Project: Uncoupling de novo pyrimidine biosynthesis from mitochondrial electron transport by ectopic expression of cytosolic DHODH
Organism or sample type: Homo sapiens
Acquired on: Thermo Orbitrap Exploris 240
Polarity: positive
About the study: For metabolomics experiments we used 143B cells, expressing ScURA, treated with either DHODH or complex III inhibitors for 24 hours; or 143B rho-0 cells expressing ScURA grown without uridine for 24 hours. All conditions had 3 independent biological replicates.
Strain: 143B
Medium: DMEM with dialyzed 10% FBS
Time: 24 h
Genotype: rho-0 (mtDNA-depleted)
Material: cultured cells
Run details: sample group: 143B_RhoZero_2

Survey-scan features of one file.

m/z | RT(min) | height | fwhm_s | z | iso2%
171.113 | 6.91 | 2.2e6 | 7 | - | -
194.085 | 6.91 | 1.8e6 | 5 | - | -
310.113 | 6.92 | 7.2e6 | 9 | 1 | 2
332.095 | 6.92 | 4.4e6 | 11 | 1 | -
274.092 | 6.92 | 2.8e6 | 9 | 1 | -
292.103 | 6.92 | 2.5e6 | 9 | 1 | -
203.139 | 6.92 | 2.4e6 | 10 | 1 | -
190.107 | 6.92 | 1.1e6 | 18 | 1 | -
120.065 | 6.95 | 3.5e6 | 4 | 1 | -
120.065 | 6.98 | 1.6e7 | 3 | 1 | -
276.196 | 7.00 | 1.4e6 | 51 | - | -
100.076 | 7.03 | 2.7e6 | 5 | - | -
171.113 | 7.05 | 2.5e6 | 6 | - | -
74.060 | 7.08 | 5.9e6 | 6 | 1 | -
104.071 | 7.08 | 3.9e6 | 20 | - | -
234.077 | 7.08 | 2.5e6 | 10 | 1 | 4
120.065 | 7.09 | 5.8e7 | 9 | 1 | 1
102.055 | 7.09 | 7.3e6 | 9 | 1 | -
194.084 | 7.09 | 3.0e6 | 13 | - | -
100.076 | 7.11 | 2.7e6 | 4 | - | -
171.113 | 7.11 | 2.4e6 | 11 | 1 | -
491.180 | 7.14 | 1.7e6 | 11 | 1 | -
104.107 | 7.14 | 1.2e6 | 5 | - | -
100.076 | 7.17 | 2.8e6 | 4 | - | -
64.528 | 7.20 | 2.1e6 | 6 | - | -
100.076 | 7.22 | 2.8e6 | 6 | - | -
665.747 | 7.23 | 1.8e6 | 7 | 2 | -
132.077 | 7.23 | 1.7e6 | 3 | - | -
258.096 | 7.23 | 1.2e6 | 8 | - | -
125.000 | 7.23 | 1.2e6 | 11 | - | -
515.213 | 7.25 | 4.3e7 | 9 | 1 | 3
537.195 | 7.25 | 1.5e7 | 13 | 1 | 3
260.114 | 7.25 | 9.9e6 | 11 | - | -
258.119 | 7.25 | 5.1e6 | 12 | 1 | -
104.107 | 7.25 | 3.8e6 | 11 | 1 | -
258.117 | 7.25 | 3.5e6 | 12 | 1 | -
794.298 | 7.25 | 2.4e6 | 9 | 1 | 6
336.088 | 7.25 | 2.0e6 | 18 | 1 | -
262.103 | 7.28 | 1.0e6 | 7 | 2 | -
258.110 | 7.29 | 9.3e8 | 11 | 1 | -
90.055 | 7.29 | 1.3e7 | 4 | - | -
194.085 | 7.29 | 3.3e6 | 10 | - | -
64.528 | 7.29 | 3.0e6 | 7 | - | -
259.108 | 7.29 | 2.6e6 | 11 | - | -
184.073 | 7.29 | 2.3e6 | 11 | - | -
469.198 | 7.29 | 2.2e6 | 19 | - | -
132.077 | 7.32 | 2.0e7 | 5 | - | -
280.092 | 7.34 | 2.1e7 | 21 | 1 | 2
100.076 | 7.34 | 2.7e6 | 7 | - | -
296.066 | 7.34 | 2.2e6 | 22 | 1 | -
129.066 | 7.36 | 1.5e7 | 4 | - | -
132.077 | 7.39 | 2.7e7 | 6 | 1 | -
90.055 | 7.39 | 2.3e7 | 6 | 1 | -
120.066 | 7.39 | 5.5e6 | 6 | - | -
194.085 | 7.39 | 3.9e6 | 8 | - | -
171.113 | 7.39 | 3.9e6 | 9 | - | -
116.071 | 7.39 | 1.2e6 | 4 | - | -
100.076 | 7.40 | 2.6e6 | 19 | - | -
234.077 | 7.40 | 1.9e6 | 9 | 1 | 5
171.113 | 7.45 | 2.3e6 | 10 | - | -
340.154 | 7.45 | 1.8e6 | 8 | 1 | 5
129.066 | 7.46 | 4.6e7 | 8 | 1 | 1
148.080 | 7.46 | 3.9e6 | 4 | - | -
84.044 | 7.46 | 2.5e6 | 4 | - | -
130.050 | 7.48 | 2.4e7 | 3 | 1 | -
101.071 | 7.49 | 1.9e6 | 4 | - | -
169.058 | 7.52 | 4.2e6 | 9 | 1 | -
147.072 | 7.54 | 2.4e6 | 10 | - | -
348.070 | 7.56 | 3.8e6 | 10 | 1 | -
194.084 | 7.56 | 2.2e6 | 15 | - | -
84.044 | 7.57 | 9.7e6 | 5 | 1 | -
101.071 | 7.57 | 3.8e6 | 6 | 1 | -
358.164 | 7.59 | 1.5e6 | 13 | - | -
147.076 | 7.60 | 3.9e8 | 8 | 1 | 1
130.050 | 7.60 | 1.0e8 | 11 | 1 | 1
148.080 | 7.60 | 2.1e7 | 8 | 1 | 1
148.073 | 7.60 | 3.1e6 | 11 | 1 | -
664.117 | 7.63 | 1.3e7 | 11 | 1 | 6
132.102 | 7.65 | 3.6e7 | 7 | 1 | -
147.080 | 7.65 | 2.4e6 | 7 | - | -
114.091 | 7.65 | 2.2e6 | 10 | 1 | -
343.190 | 7.65 | 1.2e6 | 13 | 1 | -
147.082 | 7.65 | 1.2e6 | 10 | - | -
332.562 | 7.67 | 2.1e6 | 12 | 2 | -
148.060 | 7.71 | 2.4e6 | 5 | - | -
123.055 | 7.71 | 1.4e6 | 12 | 1 | -
104.071 | 7.74 | 8.4e6 | 5 | - | -
171.113 | 7.74 | 2.1e6 | 5 | - | -
309.089 | 7.74 | 1.2e6 | 11 | - | -
133.061 | 7.74 | 1.2e6 | 5 | - | -
308.091 | 7.76 | 1.3e8 | 11 | 1 | 4
86.060 | 7.76 | 1.3e6 | 5 | - | -
87.044 | 7.76 | 1.3e6 | 4 | - | -
615.175 | 7.77 | 6.0e6 | 11 | 1 | 8
148.080 | 7.79 | 3.1e6 | 5 | - | -
100.076 | 7.79 | 2.9e6 | 9 | - | -
519.179 | 7.79 | 1.3e6 | 13 | - | -
190.071 | 7.80 | 4.5e6 | 8 | 1 | -
102.055 | 7.80 | 1.2e6 | 5 | - | -
90.055 | 7.82 | 4.9e6 | 6 | 1 | -
